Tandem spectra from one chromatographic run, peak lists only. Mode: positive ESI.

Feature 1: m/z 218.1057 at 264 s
data = [(203.0871,1.00),(202.0739,0.23),(154.8913,0.14),(215.0829,0.12),(201.0734,0.12)]

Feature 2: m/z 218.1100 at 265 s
data = [(218.1096,1.00),(202.0789,0.62),(203.0894,0.57),(188.1858,0.19),(215.0607,0.17),(150.1074,0.11),(213.9790,0.10),(165.0620,0.09),(204.1819,0.09)]

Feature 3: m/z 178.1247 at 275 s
data = [(178.1212,1.00),(119.0497,0.23),(125.9699,0.14),(106.0289,0.11),(114.9616,0.08),(158.9614,0.05)]

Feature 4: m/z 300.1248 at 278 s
data = [(268.0970,1.00),(269.0996,0.26),(184.1129,0.14),(212.1072,0.12),(286.1151,0.07),(213.1083,0.04),(255.1286,0.04),(275.9214,0.03),(283.1714,0.03),(185.0884,0.03),(184.0815,0.03),(287.1113,0.03),(196.1088,0.02),(240.9960,0.02),(253.2443,0.02)]

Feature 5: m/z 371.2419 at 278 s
data = [(371.2437,1.00),(339.3936,0.15),(252.9376,0.12),(220.9646,0.11),(120.9823,0.11),(355.8233,0.09),(358.0024,0.09),(281.1693,0.09),(95.0163,0.08),(243.9340,0.08),(349.0001,0.08),(149.1360,0.07),(224.1345,0.07),(369.2238,0.07),(112.9899,0.07),(278.9279,0.07),(193.9343,0.07),(225.1427,0.07)]

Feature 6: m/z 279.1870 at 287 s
data = [(233.1336,1.00),(117.0691,0.63),(234.1383,0.58),(204.0910,0.49),(191.0834,0.39),(105.0712,0.33),(217.1009,0.27),(189.0674,0.25),(235.1600,0.22),(155.0910,0.19),(231.2847,0.18),(228.0355,0.17),(193.0949,0.17),(84.0826,0.14),(128.0634,0.13),(235.1354,0.13),(180.0873,0.13),(202.0546,0.13)]

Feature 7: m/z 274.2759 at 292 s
data = [(274.2760,1.00),(97.8572,0.10),(123.1180,0.07),(110.0731,0.06),(202.0612,0.05),(212.2366,0.04)]

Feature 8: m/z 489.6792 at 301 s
data = [(489.6789,1.00),(342.1179,0.49),(268.0971,0.47),(333.1138,0.24),(328.1018,0.21),(316.0867,0.16),(334.0973,0.14),(298.0757,0.11),(269.1005,0.09),(212.1078,0.09),(184.1115,0.08),(314.0868,0.07),(280.0647,0.07),(319.0991,0.06),(343.1201,0.06),(388.1063,0.04),(299.0769,0.03),(329.1049,0.02)]

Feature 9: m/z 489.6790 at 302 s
data = [(489.6793,1.00),(342.1185,0.64),(268.0970,0.63),(333.1141,0.30),(328.1019,0.25),(316.0863,0.18),(298.0758,0.17),(334.0984,0.15),(269.0998,0.12),(314.0869,0.11),(319.0982,0.10),(212.1071,0.10),(184.1122,0.10),(280.0651,0.09),(343.1203,0.08),(388.1076,0.06),(317.0896,0.03),(299.0782,0.03)]

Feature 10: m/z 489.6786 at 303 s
data = [(489.6785,1.00),(342.1180,0.52),(268.0965,0.46),(333.1128,0.25),(328.1019,0.19),(316.0856,0.16),(298.0754,0.13),(334.0980,0.12),(184.1129,0.09),(269.1004,0.08),(314.0864,0.08),(212.1071,0.08),(280.0646,0.07),(319.0966,0.06),(388.1073,0.05),(343.1189,0.05),(317.0889,0.03),(335.1023,0.03)]

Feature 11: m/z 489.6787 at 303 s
data = [(489.6794,1.00),(342.1181,0.55),(268.0969,0.44),(333.1136,0.28),(328.1022,0.23),(316.0860,0.14),(298.0754,0.12),(334.0991,0.10),(314.0868,0.09),(319.0986,0.08),(184.1123,0.07),(212.1064,0.07),(269.0993,0.07),(343.1209,0.06),(280.0647,0.06),(388.1070,0.05),(329.1060,0.03),(317.0902,0.02)]

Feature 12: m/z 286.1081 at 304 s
data = [(268.0986,1.00),(269.0970,0.30),(286.1079,0.17),(212.1071,0.15),(284.2972,0.13),(184.1111,0.10),(250.2314,0.10),(167.0663,0.08),(166.9361,0.07),(156.0076,0.06),(248.2470,0.05),(256.0938,0.04)]

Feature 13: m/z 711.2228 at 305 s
data = [(416.1020,1.00),(711.2268,0.73),(398.0903,0.68),(336.1190,0.51),(417.1050,0.31),(268.0958,0.22),(337.1255,0.19),(316.0844,0.19),(399.0954,0.18),(334.0941,0.10),(298.0728,0.10),(370.0534,0.09),(341.1064,0.07),(317.0889,0.06),(388.0721,0.06),(280.0573,0.06),(338.1387,0.04),(418.0958,0.04)]

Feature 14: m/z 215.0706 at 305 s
data = [(184.1116,1.00),(212.1032,0.64),(200.0339,0.47),(215.0700,0.35),(188.1084,0.34),(204.0647,0.31),(197.1560,0.30),(131.9835,0.27),(190.0501,0.27),(133.9277,0.24),(156.0824,0.23),(168.0844,0.23),(172.1081,0.23),(113.9646,0.19)]

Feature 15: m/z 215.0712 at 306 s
data = [(215.0689,1.00),(113.9649,0.92),(184.1159,0.64),(212.1075,0.55),(204.0675,0.46),(205.0579,0.46),(131.9718,0.40),(206.0179,0.32),(153.9606,0.27),(208.0543,0.24),(213.0704,0.20),(109.1026,0.19),(141.0571,0.19),(142.9950,0.17),(169.0901,0.17),(212.2281,0.17),(129.0589,0.16)]

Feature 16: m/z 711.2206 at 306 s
data = [(416.1032,1.00),(711.2203,0.55),(336.1176,0.42),(398.0961,0.41),(316.0861,0.25),(417.1015,0.17),(337.1261,0.14),(399.0847,0.14),(334.0902,0.10),(298.0753,0.09),(418.1083,0.07),(388.0703,0.06),(280.0675,0.06),(268.0986,0.06),(370.0573,0.06),(335.0974,0.06),(390.1042,0.05),(346.0897,0.04)]

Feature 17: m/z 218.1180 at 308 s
data = [(218.1188,1.00),(215.0721,0.31),(204.0629,0.22),(206.0714,0.09),(184.1180,0.08),(202.0864,0.08),(162.0890,0.07),(84.9955,0.07),(188.0719,0.06),(190.0534,0.05),(191.0266,0.05),(185.1181,0.05),(172.9536,0.05),(180.8670,0.05),(212.1053,0.05),(214.1573,0.05),(190.0926,0.04),(120.0297,0.04)]

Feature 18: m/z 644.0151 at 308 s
data = [(336.1215,1.00),(268.0971,0.58),(314.1352,0.20),(269.0941,0.10),(334.1215,0.10),(334.1004,0.08),(489.6869,0.08),(644.0106,0.07),(315.1489,0.06),(337.1202,0.06),(390.1184,0.06),(261.0834,0.06),(328.9867,0.05),(159.1397,0.05),(386.9785,0.05),(186.0044,0.05),(283.0160,0.05),(558.9617,0.05)]

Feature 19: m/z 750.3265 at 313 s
data = [(336.1209,1.00),(437.1911,0.56),(337.1202,0.19),(149.0286,0.07),(389.0370,0.06),(563.4865,0.06),(334.0974,0.06),(354.0495,0.06),(725.0062,0.05),(436.1889,0.05),(666.3839,0.05),(303.1214,0.04),(445.3158,0.04),(574.9581,0.04),(640.0515,0.04),(465.9910,0.04),(586.9523,0.04),(184.1133,0.04)]

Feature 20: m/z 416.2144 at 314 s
data = [(119.0862,1.00),(135.0818,0.17),(120.0886,0.15),(107.0902,0.04),(127.0361,0.03),(136.0234,0.02),(117.0720,0.02),(136.0807,0.02),(137.0890,0.02),(195.1812,0.02)]

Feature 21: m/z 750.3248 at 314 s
data = [(336.1190,1.00),(437.1917,0.22),(438.1982,0.16),(89.0576,0.07),(308.2328,0.06),(338.1277,0.05),(337.1210,0.05),(435.3041,0.05),(337.2314,0.05),(419.1135,0.05),(631.0978,0.05),(721.4121,0.05),(439.2166,0.05),(264.7452,0.05),(99.9861,0.04),(133.0671,0.04),(337.0194,0.04),(334.1055,0.04)]

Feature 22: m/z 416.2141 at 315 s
data = [(119.0849,1.00),(120.0900,0.18),(108.0915,0.08),(107.0842,0.07),(147.0686,0.06),(291.0432,0.06),(85.0314,0.05),(133.9700,0.05),(79.0534,0.05),(416.2165,0.05),(168.0767,0.04),(111.0437,0.04),(129.0544,0.04),(135.0793,0.04),(121.0909,0.04),(359.2239,0.04),(299.0786,0.03),(102.0932,0.03)]

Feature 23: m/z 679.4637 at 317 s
data = [(679.4617,1.00),(405.2451,0.15),(635.0538,0.13),(173.0011,0.12),(616.0009,0.12),(184.0733,0.12),(638.8278,0.11),(610.3311,0.10),(271.1428,0.10),(380.2381,0.10),(170.9641,0.10),(297.0153,0.09),(331.0169,0.09),(220.0227,0.09),(560.8441,0.09),(336.1218,0.08),(637.1897,0.08),(646.3502,0.08)]

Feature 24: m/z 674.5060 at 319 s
data = [(674.5103,1.00),(117.0891,0.71),(175.1361,0.21),(657.4614,0.20),(291.2153,0.17),(583.3260,0.16),(630.0165,0.16),(422.1616,0.15),(577.0984,0.14),(349.2609,0.14),(545.1703,0.13),(387.1623,0.12),(427.2023,0.12),(486.9202,0.12),(527.2393,0.12),(231.1291,0.11),(252.0338,0.11),(371.1508,0.11)]

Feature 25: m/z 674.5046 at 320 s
data = [(674.4975,1.00),(175.1312,0.19),(177.1108,0.11),(239.0444,0.11),(274.1326,0.11),(233.1769,0.10),(309.1660,0.10),(137.0959,0.09),(159.1361,0.09),(319.9632,0.09),(578.1005,0.09),(657.4803,0.09),(402.8527,0.08),(672.4280,0.08),(117.0894,0.08),(265.9904,0.08),(413.0427,0.08),(440.7919,0.08)]

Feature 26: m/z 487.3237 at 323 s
data = [(487.3237,1.00),(127.9910,0.11),(485.3348,0.10),(445.2718,0.10),(217.9537,0.09),(342.7857,0.09),(460.2162,0.09),(316.0440,0.08),(242.9054,0.07),(386.0280,0.07),(472.2010,0.06),(281.0359,0.05),(207.0490,0.05),(440.6801,0.05)]

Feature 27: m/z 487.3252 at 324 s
data = [(487.3244,1.00),(327.0714,0.10),(428.5034,0.09),(210.8819,0.08),(253.1075,0.08),(353.2012,0.08),(408.7665,0.08),(216.9690,0.08),(313.2735,0.08),(191.9901,0.07),(332.0251,0.07),(423.0419,0.07),(217.1458,0.06),(445.2659,0.06),(408.1707,0.06),(390.1026,0.06),(446.2668,0.06)]

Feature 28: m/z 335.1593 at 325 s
data = [(268.2132,1.00),(125.0573,0.70),(279.2280,0.70),(308.0814,0.64),(260.0458,0.58),(312.9957,0.55),(162.0276,0.52)]

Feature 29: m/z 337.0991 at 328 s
data = [(335.1608,1.00),(134.0409,0.46),(171.1201,0.46),(332.1661,0.44),(235.1298,0.37),(263.1676,0.37),(305.1725,0.32),(165.0919,0.31),(227.2029,0.29),(279.0764,0.29),(290.9558,0.29),(335.1936,0.28),(297.0253,0.26)]

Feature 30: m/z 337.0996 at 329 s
data = [(335.2072,1.00),(218.8793,0.68),(175.1404,0.58),(211.0990,0.47),(205.1034,0.45),(123.0459,0.43),(110.0228,0.41),(335.1673,0.40),(264.1689,0.36),(115.0355,0.34)]

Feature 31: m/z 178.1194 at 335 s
data = [(178.1222,1.00),(154.9542,0.12),(91.0558,0.12),(137.9621,0.10),(132.1019,0.09),(119.0497,0.08),(128.9466,0.08),(135.9256,0.07),(160.9758,0.05)]

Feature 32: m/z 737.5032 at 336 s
data = [(737.5062,1.00),(356.7899,0.02),(714.0633,0.02),(164.9299,0.02),(540.1821,0.02),(716.0044,0.01),(198.9496,0.01),(345.2007,0.01),(684.3098,0.01),(542.9348,0.01),(734.5555,0.01),(569.0983,0.01),(616.0616,0.01),(505.3422,0.01),(623.0881,0.01),(701.1958,0.01),(692.9971,0.01),(159.0991,0.01)]

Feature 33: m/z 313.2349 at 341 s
data = [(313.2312,1.00),(268.0973,0.44),(295.2289,0.10),(138.9692,0.09),(269.1030,0.08),(299.0623,0.08),(201.8148,0.08),(103.9799,0.08),(141.1245,0.07),(195.1378,0.07),(214.9947,0.07),(283.1764,0.07),(201.1173,0.06),(276.9883,0.06),(280.2364,0.06),(248.8634,0.05),(115.0504,0.05),(169.1030,0.05)]

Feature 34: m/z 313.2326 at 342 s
data = [(313.2365,1.00),(268.1043,0.18),(211.0734,0.07),(254.2810,0.06),(267.2253,0.06),(268.1399,0.06),(284.9173,0.06),(286.1056,0.06),(311.2048,0.06),(291.9078,0.05),(288.1541,0.05),(300.0597,0.05),(252.1660,0.04),(309.9059,0.04),(146.1856,0.03)]

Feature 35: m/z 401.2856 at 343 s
data = [(401.2877,1.00),(341.1705,0.12),(312.2070,0.11),(116.9684,0.10),(135.9694,0.10),(291.1005,0.10),(329.0116,0.10),(356.9829,0.08),(311.1980,0.08),(125.0209,0.08),(353.0207,0.07),(369.6670,0.07),(333.9384,0.07),(211.0967,0.06)]

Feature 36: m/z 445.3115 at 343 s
data = [(445.3123,1.00),(408.3011,0.10),(251.0731,0.09),(416.8556,0.08),(366.0413,0.07),(403.8785,0.07),(367.8240,0.06),(243.0957,0.06),(385.1699,0.06),(162.0180,0.05),(226.1254,0.05),(285.1891,0.05),(442.7479,0.05)]

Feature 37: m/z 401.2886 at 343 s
data = [(401.2898,1.00),(356.9868,0.12),(195.9732,0.11),(115.9567,0.11),(217.1061,0.10),(323.8598,0.10),(282.1052,0.10),(377.0060,0.10),(140.0401,0.08),(357.9958,0.08),(330.9205,0.07),(378.0038,0.07),(276.9915,0.07),(287.8326,0.07),(208.8193,0.07),(321.0888,0.06),(399.3569,0.06),(206.8915,0.05)]

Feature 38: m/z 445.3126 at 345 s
data = [(445.3171,1.00),(109.0999,0.15),(334.8806,0.13),(387.9883,0.09),(271.8975,0.09),(443.1762,0.08),(135.1227,0.08),(342.2547,0.07),(341.1886,0.07),(146.9391,0.05)]

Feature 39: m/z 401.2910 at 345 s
data = [(401.2856,1.00),(125.0228,0.11),(113.9647,0.06),(125.0903,0.05),(322.6693,0.05),(356.9932,0.05),(298.9829,0.05),(199.8931,0.04),(299.1563,0.04),(82.9440,0.04),(99.0344,0.04),(229.1158,0.04),(187.9545,0.04),(343.2141,0.04),(311.1902,0.04),(366.9937,0.04),(117.9616,0.03),(329.1688,0.03)]

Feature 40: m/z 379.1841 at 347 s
data = [(379.1890,1.00),(377.2225,0.14),(227.2035,0.10),(312.1381,0.10),(79.0001,0.09),(331.2175,0.09),(193.1168,0.06),(145.0982,0.06),(226.9957,0.06),(321.2826,0.06)]

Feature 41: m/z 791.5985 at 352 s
data = [(117.0906,1.00),(175.1346,0.62),(791.5996,0.58),(251.1634,0.47),(787.6786,0.41),(350.2587,0.37),(341.8765,0.33),(124.9358,0.32),(173.8673,0.31),(357.0570,0.31),(99.0780,0.29),(231.1815,0.29),(185.0910,0.28),(342.0183,0.28),(86.0950,0.27),(252.9331,0.27),(314.2284,0.27),(773.5370,0.27)]

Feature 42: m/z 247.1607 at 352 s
data = [(124.0872,1.00),(165.1147,0.13),(221.1502,0.11),(204.0543,0.08),(211.9637,0.06),(244.1104,0.05)]

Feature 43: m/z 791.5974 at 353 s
data = [(791.5958,1.00),(117.0888,0.63),(658.5845,0.39),(773.0405,0.36),(490.9701,0.29),(237.1414,0.28),(350.2581,0.28),(407.2874,0.26),(234.1756,0.24),(667.6770,0.24),(250.1612,0.23),(451.0012,0.23),(634.1160,0.23),(309.1703,0.22),(425.3101,0.21),(690.9427,0.21),(729.9474,0.20),(731.9987,0.20)]

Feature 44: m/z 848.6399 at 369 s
data = [(848.6461,1.00),(359.8310,0.44),(582.4485,0.41),(596.3204,0.40),(528.8298,0.37),(666.3345,0.34),(99.0833,0.31),(117.0877,0.31),(238.1775,0.31),(551.2314,0.30),(752.5315,0.30),(175.1355,0.28),(749.5290,0.27),(832.7125,0.26),(453.0555,0.24),(697.8426,0.23),(787.4324,0.21),(792.9771,0.21)]

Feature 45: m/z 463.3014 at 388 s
data = [(463.3067,1.00),(242.2878,0.13),(420.0910,0.08),(222.0638,0.08),(323.2539,0.07),(371.1303,0.07),(461.3192,0.07),(258.1224,0.07),(366.1592,0.07),(288.9739,0.06),(291.1478,0.06),(435.4863,0.06),(278.8840,0.06),(431.3145,0.06),(115.0780,0.06),(246.0819,0.06),(374.7971,0.05),(460.1786,0.05)]

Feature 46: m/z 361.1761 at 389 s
data = [(361.1794,1.00),(202.9282,0.12),(313.0021,0.10),(316.2363,0.09),(294.9681,0.07),(151.0171,0.07),(189.0945,0.07),(290.2350,0.07),(295.0233,0.05),(327.2696,0.05),(283.8351,0.05),(237.1108,0.05)]

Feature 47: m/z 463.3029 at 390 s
data = [(463.3058,1.00),(189.9793,0.11),(461.1232,0.10),(89.0577,0.10),(422.8224,0.08),(142.9425,0.08),(188.8497,0.08),(445.0031,0.07),(215.0869,0.07),(405.1079,0.06),(336.1175,0.06),(419.7356,0.06),(164.9323,0.05),(133.0821,0.05)]

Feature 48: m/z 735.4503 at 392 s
data = [(735.4501,1.00),(689.4636,0.18),(250.1751,0.11),(87.0448,0.10),(679.1954,0.10),(240.9881,0.09),(151.0747,0.09),(487.3161,0.08),(631.3967,0.08),(547.3070,0.08),(439.2278,0.07),(164.9288,0.07),(291.1902,0.07),(552.4988,0.06),(494.1769,0.06),(529.3372,0.06),(185.0806,0.06),(644.4368,0.06)]

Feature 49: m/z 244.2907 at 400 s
data = [(242.2876,1.00),(244.2897,0.75),(212.1453,0.37),(167.0735,0.32),(184.9851,0.32),(124.0880,0.26),(203.1397,0.25),(188.0789,0.23),(226.1756,0.21),(240.9849,0.18)]

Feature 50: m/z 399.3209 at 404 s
data = [(332.0928,1.00),(397.2989,0.78),(366.9974,0.73),(395.8995,0.59),(186.9129,0.57),(321.8286,0.54),(397.3445,0.51)]

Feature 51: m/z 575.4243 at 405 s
data = [(575.4160,1.00),(519.2633,0.09),(573.3892,0.07),(247.1700,0.06),(87.0618,0.06),(335.1566,0.04),(271.1542,0.04),(573.2436,0.04),(573.3107,0.04),(573.4744,0.04),(242.2840,0.03),(271.9838,0.03)]

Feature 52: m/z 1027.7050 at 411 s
data = [(1027.7169,1.00),(1023.7582,0.14),(80.9441,0.10),(168.0641,0.10),(684.6237,0.10),(330.2265,0.09),(839.2446,0.09),(643.2681,0.09),(846.9832,0.08),(177.0665,0.08),(153.0734,0.07),(322.8595,0.07),(756.5255,0.07),(770.7914,0.07),(600.7034,0.06),(1026.0693,0.06),(445.1515,0.06),(489.1584,0.06)]

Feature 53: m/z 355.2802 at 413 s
data = [(355.2829,1.00),(331.3028,0.27),(332.2963,0.11),(95.0161,0.05),(286.2067,0.04),(313.2491,0.04),(313.2923,0.03),(79.0207,0.03),(77.0068,0.03),(288.2519,0.03),(349.3146,0.03),(353.2845,0.03),(131.0849,0.03),(297.9271,0.03),(117.0718,0.03),(353.0965,0.02),(86.0489,0.02),(184.8827,0.02)]

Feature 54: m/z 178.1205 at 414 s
data = [(178.1220,1.00),(119.0490,0.12),(135.0807,0.08),(118.8729,0.05)]

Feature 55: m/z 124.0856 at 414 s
data = [(124.0872,1.00),(113.9646,0.12)]

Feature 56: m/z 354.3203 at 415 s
data = [(354.3215,1.00),(331.3029,0.54),(117.0744,0.31),(332.3067,0.16),(77.0043,0.15),(111.0570,0.12),(315.3095,0.12),(78.0063,0.12),(349.3140,0.11),(127.0978,0.11),(335.2421,0.10),(131.0914,0.09),(287.8164,0.09),(313.2946,0.09),(216.9184,0.09),(121.0697,0.08),(338.2484,0.08),(95.0178,0.08)]

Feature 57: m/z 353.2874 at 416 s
data = [(331.3027,1.00),(332.3036,0.22),(313.3076,0.19),(168.1443,0.14),(308.3594,0.12),(311.8261,0.11),(79.0255,0.10),(131.0806,0.10),(111.1144,0.10),(148.0849,0.10),(324.7492,0.09),(335.2740,0.08),(189.1318,0.08),(157.0217,0.07),(349.2948,0.07),(121.0671,0.07),(350.3116,0.06),(203.1858,0.06)]

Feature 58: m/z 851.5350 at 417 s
data = [(851.5316,1.00),(847.5867,0.27),(748.5072,0.10),(140.9031,0.09),(282.1828,0.09),(669.4473,0.09),(87.0461,0.08),(181.9515,0.08),(805.5337,0.08),(689.4473,0.08),(437.2094,0.07),(848.5700,0.07),(822.1587,0.07),(324.9071,0.06),(669.9935,0.06),(588.7279,0.06),(88.0475,0.06),(809.0121,0.05)]

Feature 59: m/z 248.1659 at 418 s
data = [(124.0867,1.00),(125.0905,0.19),(195.1387,0.12),(202.1133,0.09),(195.0946,0.08),(148.0871,0.07),(206.1419,0.06),(190.1193,0.06),(246.2332,0.06),(235.1219,0.04)]

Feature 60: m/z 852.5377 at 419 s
data = [(852.5439,1.00),(805.5255,0.19),(847.8796,0.16),(481.0216,0.14),(758.9946,0.14),(232.1315,0.13),(557.2950,0.12),(840.1072,0.12),(384.9761,0.12),(300.6799,0.10),(806.4669,0.10),(564.7422,0.09),(575.3447,0.09),(849.2352,0.09),(252.0693,0.09),(721.5001,0.08),(341.2524,0.08),(848.5808,0.08)]

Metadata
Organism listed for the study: Homo sapiens
MS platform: maXis
Study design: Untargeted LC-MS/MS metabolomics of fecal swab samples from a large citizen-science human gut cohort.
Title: AmericanGut3K dataset
Keywords: Fecal
MassIVE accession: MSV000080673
